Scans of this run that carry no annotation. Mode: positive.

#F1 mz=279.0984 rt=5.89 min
mz,intensity
279.0980,100
149.0260,58
219.0606,43
201.0496,33
173.0550,6
223.2234,3
67.0553,3
144.0188,2
200.0422,2
115.9664,2

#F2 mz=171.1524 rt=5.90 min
mz,intensity
171.1521,100
72.0456,97
89.0724,90
83.0870,35
55.0555,22
100.1137,6
121.9657,4
89.9415,4
53.9578,3
70.0941,3
69.0713,3

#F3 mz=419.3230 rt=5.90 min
mz,intensity
71.0868,100
149.0260,89
85.1026,52
57.0711,49
127.1509,8
166.0893,7
403.3495,6
309.7174,6
295.1510,5
156.8012,5
75.0077,5
152.8570,5

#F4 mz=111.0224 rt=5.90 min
mz,intensity
88.0058,100
97.0113,48
70.0663,9
93.0464,7
83.0621,4

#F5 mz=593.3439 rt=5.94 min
mz,intensity
344.1782,100
593.3433,81
343.1707,60
285.1639,35
225.1416,15
180.1048,14
211.1266,13
468.2556,12
136.0777,10
164.0734,8
271.1496,7
469.2661,6
325.1604,5
83.0869,5

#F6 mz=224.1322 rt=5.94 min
mz,intensity
224.1319,100
93.0715,70
165.0574,38
79.0556,24
121.0668,23
91.0557,17
58.0664,15
60.0820,8
119.0513,7
113.9657,7
155.9772,6
95.0508,5
200.9764,4
159.9720,4

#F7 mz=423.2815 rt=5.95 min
mz,intensity
405.2697,100
95.0870,28
130.0676,27
93.0715,25
145.1035,17
107.0875,17
105.0717,17
341.2536,17
423.2802,16
81.0712,16
159.1198,13
133.1032,13
109.1030,11
168.1044,11

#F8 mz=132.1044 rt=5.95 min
mz,intensity
86.0979,100
88.0057,39
89.0035,22
97.0113,13
98.0089,7
115.9660,6
69.0711,6
117.9616,4
132.1041,4
79.0002,2
116.9738,2
54.9852,1

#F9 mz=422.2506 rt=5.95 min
mz,intensity
130.0674,100
168.1052,27
293.1909,21
180.1049,20
108.0823,10
171.9418,4
125.1479,3

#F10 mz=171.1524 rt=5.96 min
mz,intensity
72.0456,100
171.1521,95
89.0725,85
83.0871,22
55.0554,20
100.1140,6
148.9796,4
107.1018,3

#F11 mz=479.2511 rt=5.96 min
mz,intensity
178.0201,100
126.0241,84
71.0140,75
206.0155,73
224.0258,67
248.0267,46
109.1032,42
81.0713,36
123.1190,33
95.0871,29
108.0133,26
136.0087,25
220.0310,25
179.1826,25

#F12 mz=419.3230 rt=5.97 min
mz,intensity
149.0260,100
71.0868,87
85.1026,56
57.0711,43
121.0304,8
127.1504,6
112.8516,4
58.9212,4

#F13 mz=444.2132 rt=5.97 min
mz,intensity
248.0266,100
95.0872,81
81.0713,75
220.0314,73
123.1190,68
109.1030,62
126.0240,57
426.2018,36
95.0143,31
67.0555,31
179.1828,27
207.1778,24
55.0555,23
69.0711,23

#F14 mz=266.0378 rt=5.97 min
mz,intensity
248.0264,100
126.0241,74
85.0299,32
95.0144,25
97.0301,24
108.0134,21
123.0100,17
141.0205,17
113.0254,15
69.0344,6
57.0347,6
90.9180,5
191.8005,4
63.9157,4

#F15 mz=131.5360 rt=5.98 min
mz,intensity
86.0979,100
88.0058,41
97.0112,23
115.9661,9
69.0712,7
89.1169,7
88.1136,4
79.0002,3
116.9735,3
72.0822,1
51.9995,1

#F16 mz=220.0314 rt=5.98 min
mz,intensity
95.0144,100
220.0309,18
108.0133,15
113.0252,8
138.0578,4

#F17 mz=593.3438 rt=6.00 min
mz,intensity
344.1785,100
593.3433,86
343.1698,53
285.1642,32
180.1051,19
136.0779,13
468.2569,13
211.1263,13
225.1424,12
164.0733,12
271.1482,8
212.1337,7
345.1806,6
303.1747,5

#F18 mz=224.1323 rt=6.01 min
mz,intensity
224.1319,100
93.0715,71
165.0576,37
79.0556,24
121.0669,22
91.0558,22
58.0664,14
119.0514,9
71.0141,8
60.0820,7
200.9752,7
178.0202,6
113.9658,6
159.9719,5

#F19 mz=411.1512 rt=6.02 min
mz,intensity
107.0510,100
193.0528,20
287.0958,19
299.0971,17
179.0368,14
153.0570,8
141.0571,7
181.0531,6
79.0556,6
271.1004,5
165.0573,4
259.1013,4
317.1067,4
119.0514,4

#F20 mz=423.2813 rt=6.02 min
mz,intensity
405.2706,100
130.0672,30
95.0871,29
107.0874,24
93.0715,22
81.0713,19
119.0873,18
145.1038,16
147.1198,16
423.2797,16
105.0715,15
135.1191,15
133.1036,13
121.1032,13

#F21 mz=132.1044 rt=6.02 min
mz,intensity
86.0979,100
88.0058,52
89.0035,28
97.0113,25
98.0089,12
115.9661,8
69.0711,6
117.9615,4
132.1042,2
79.0002,2
116.9740,2
62.8911,1

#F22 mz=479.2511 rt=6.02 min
mz,intensity
178.0199,100
126.0241,79
206.0152,75
224.0257,73
248.0265,55
71.0140,54
109.1032,43
95.0874,36
81.0713,31
123.1190,30
220.0313,23
95.0143,23
266.0371,21
136.0085,21

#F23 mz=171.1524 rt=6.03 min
mz,intensity
72.0456,100
89.0724,85
171.1521,83
83.0869,27
55.0555,15
100.1136,7
107.9519,4

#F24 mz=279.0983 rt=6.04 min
mz,intensity
279.0979,100
149.0260,49
219.0604,42
201.0500,32
173.0545,6
57.0709,3
68.9204,3
185.8452,3
148.9095,2

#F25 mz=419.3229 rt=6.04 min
mz,intensity
71.0868,100
149.0260,99
85.1026,61
57.0711,48
127.1501,7
358.3677,7
285.1132,6
219.2216,5

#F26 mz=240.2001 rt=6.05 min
mz,intensity
95.0871,100
81.0713,73
67.0554,31
79.0556,30
223.1735,28
121.1033,26
109.1031,20
107.0873,19
55.0553,19
83.0869,17
240.2003,17
93.0715,16
187.1515,14
69.0711,14

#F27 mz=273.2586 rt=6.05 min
mz,intensity
228.1996,100
95.0874,32
175.1515,25
193.1626,22
109.1027,21
81.0713,14
211.1735,12
83.0870,11
69.0712,10
55.0554,9
67.0555,9
229.1835,7
133.1032,5
97.1029,5

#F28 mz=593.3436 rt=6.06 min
mz,intensity
344.1783,100
593.3416,89
343.1700,42
180.1047,32
285.1640,32
211.1265,15
164.0733,14
136.0778,12
225.1426,11
468.2570,10
212.1338,9
271.1490,9
303.1745,9
283.1504,8

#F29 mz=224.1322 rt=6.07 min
mz,intensity
224.1318,100
93.0715,67
165.0574,36
121.0669,25
79.0556,22
91.0558,21
58.0663,14
60.0821,9
119.0513,8
113.9659,7
95.0506,6
159.9717,5
103.0558,5
141.9608,5

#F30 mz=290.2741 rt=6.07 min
mz,intensity
290.2736,100
242.2520,35
88.0771,30
56.0508,11
74.0613,10
57.0710,9
58.0663,6
118.0883,6
71.0868,4
122.0831,4
191.0436,2

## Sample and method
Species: Mus musculus
Acquired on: Q Exactive
Study: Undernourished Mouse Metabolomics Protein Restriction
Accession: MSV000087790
